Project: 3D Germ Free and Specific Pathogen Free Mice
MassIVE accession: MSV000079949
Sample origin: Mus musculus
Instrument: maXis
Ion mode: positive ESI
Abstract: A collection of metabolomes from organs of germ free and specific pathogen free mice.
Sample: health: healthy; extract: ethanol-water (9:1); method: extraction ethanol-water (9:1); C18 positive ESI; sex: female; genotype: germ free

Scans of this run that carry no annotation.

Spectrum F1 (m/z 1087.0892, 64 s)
87.0607:119 149.0620:115 166.0864:219 175.1274:148 198.0907:105 203.2041:136 210.0571:121 267.1257:98 275.0769:96 316.1352:115 348.1217:92 432.4670:82 493.2924:109 539.9493:82 730.5460:111 762.9192:157 772.2155:102 860.3300:96 907.3765:94 922.0106:999 922.1096:125 922.3597:159 923.0210:215 923.1387:109 927.2018:88 943.9789:117 968.8993:107 1033.5197:104

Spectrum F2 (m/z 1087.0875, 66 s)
120.0842:200 140.0645:125 164.0914:134 268.1241:146 275.0724:98 280.3227:139 291.0538:82 297.0531:84 348.0847:164 350.9872:134 355.1519:107 465.2052:130 527.1846:91 529.1948:91 659.0779:155 663.3409:109 671.4393:127 689.2233:102 791.4245:91 844.0616:100 919.3499:118 922.0049:999 923.0082:162 924.0233:91 943.1042:89 966.3828:198 971.6054:132 1005.9835:91

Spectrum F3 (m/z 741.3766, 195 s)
129.1070:162 129.9907:194 211.1395:252 228.1481:171 230.1207:196 297.2020:164 325.1853:999 326.1907:292 343.2036:211 357.1750:203 371.1523:200 399.1848:320 399.2233:214 440.2478:878 441.2490:205 472.1427:164 484.2698:169 498.2089:182 511.2919:189 512.2700:538 581.3126:164 591.1964:164 610.2889:270 626.3141:477 627.3148:162 628.3051:180 739.3949:320 741.3746:524

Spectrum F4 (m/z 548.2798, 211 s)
102.0586:193 118.0403:188 129.1050:241 131.0034:257 155.0550:201 201.1238:526 217.0819:999 229.1182:239 229.1557:567 235.1488:203 243.1343:275 247.1248:257 252.1089:277 255.0645:348 277.0442:224 278.7608:188 286.1519:198 330.1659:224 348.1709:582 373.2116:198 417.2029:234 420.9984:193 432.1903:270 443.2487:216 460.2238:211 502.2664:224 530.2838:219 545.1447:229

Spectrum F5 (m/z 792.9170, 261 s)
126.0231:54 179.1368:48 228.1390:48 286.1471:55 325.9045:44 337.2591:73 440.2195:44 444.7941:50 462.2665:301 463.2647:84 464.2603:67 479.0742:47 480.2777:999 481.2788:332 482.2818:78 496.2664:47 498.2911:255 499.2884:108 500.2122:57 500.2975:56 514.2858:61 516.2977:49 538.2802:172 539.2706:48 540.2543:45 554.2571:82 555.2766:47 766.9163:49

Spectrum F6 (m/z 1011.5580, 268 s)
110.0322:54 163.1123:49 172.1216:45 174.0517:43 288.1173:63 330.1850:42 336.2448:45 449.1813:46 460.2559:58 462.2632:136 464.2807:94 478.2628:298 479.2687:82 480.2763:408 481.2837:165 482.2788:74 482.3119:50 495.1586:41 496.2707:999 497.2753:410 498.2845:568 498.3492:53 499.2858:213 499.4047:45 500.2845:51 538.3242:41 869.5106:43 1008.5375:41

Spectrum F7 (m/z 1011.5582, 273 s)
122.0343:61 177.0622:69 213.1674:62 319.1359:57 337.2461:99 386.6559:76 450.2734:105 460.2559:85 461.2701:86 462.2643:179 463.2657:81 478.2601:170 479.2621:66 480.2780:213 480.3531:60 481.2817:110 482.2829:82 496.2707:999 497.2780:284 498.2865:456 499.2921:106 500.2914:66 514.2753:121 515.2827:70 516.2914:93 884.5328:93 997.0878:60 1011.5729:82

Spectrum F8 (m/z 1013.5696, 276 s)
128.0264:90 288.1345:70 335.2408:160 355.2607:84 371.2479:85 382.2051:70 460.2488:201 462.2626:129 463.2848:70 464.2761:98 478.2586:269 479.2586:120 480.2782:519 481.2746:133 482.2878:105 484.3096:73 496.2735:999 497.2738:243 498.2855:994 499.2920:132 500.2486:89 504.2581:91 513.2685:85 516.3000:100 517.3021:88 662.3175:82 887.5535:111 1011.8810:72

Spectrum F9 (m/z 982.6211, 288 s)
126.0216:45 159.0757:46 207.0675:58 337.2505:104 338.2559:44 355.3092:54 362.1010:46 415.1169:43 429.2362:50 430.3035:46 449.2406:43 462.2664:999 462.3753:55 463.2685:457 464.2725:61 469.9548:45 480.2754:623 481.2778:173 483.2794:47 498.2883:665 499.2922:244 500.2882:72 515.2581:45 516.2961:358 517.2979:121 518.2998:72 687.2101:43 966.6545:47

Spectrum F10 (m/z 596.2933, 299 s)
120.0769:115 145.0294:102 165.0936:96 213.1616:113 214.0070:91 217.0479:108 227.1283:110 233.0592:94 284.1733:107 302.1626:94 303.1655:97 361.1220:85 371.2287:86 381.1216:85 408.2604:118 416.8239:99 464.2753:85 553.2081:94 560.2690:111 561.2767:111 575.3773:99 576.2676:138 577.2814:102 578.2798:191 579.2842:86 580.2751:88 594.2744:285 596.2914:999

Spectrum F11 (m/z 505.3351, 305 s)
80.8706:125 118.0878:142 137.0952:113 148.0058:123 156.0964:130 157.0939:179 163.1126:147 177.1603:125 199.1808:119 209.1381:128 213.1444:121 215.1807:130 223.1704:130 259.0302:123 283.1992:128 306.0210:119 320.2381:142 323.0438:138 332.1607:136 338.0850:145 341.1328:117 345.1465:117 351.2371:138 369.1559:121 393.2368:149 406.3191:170 440.3033:132 505.3318:999

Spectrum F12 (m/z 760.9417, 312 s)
163.1556:88 255.1986:76 301.1612:80 344.1201:87 354.1747:84 366.7037:93 379.3034:86 417.2580:82 447.3254:77 464.2823:999 465.2859:262 466.2851:117 467.2780:84 475.1759:124 482.2898:409 482.3420:87 483.2907:93 484.2950:104 486.2548:82 500.3043:153 501.3192:87 504.2704:189 505.2883:116 516.3414:80 522.2833:969 523.2946:225 524.2772:214 744.3216:93
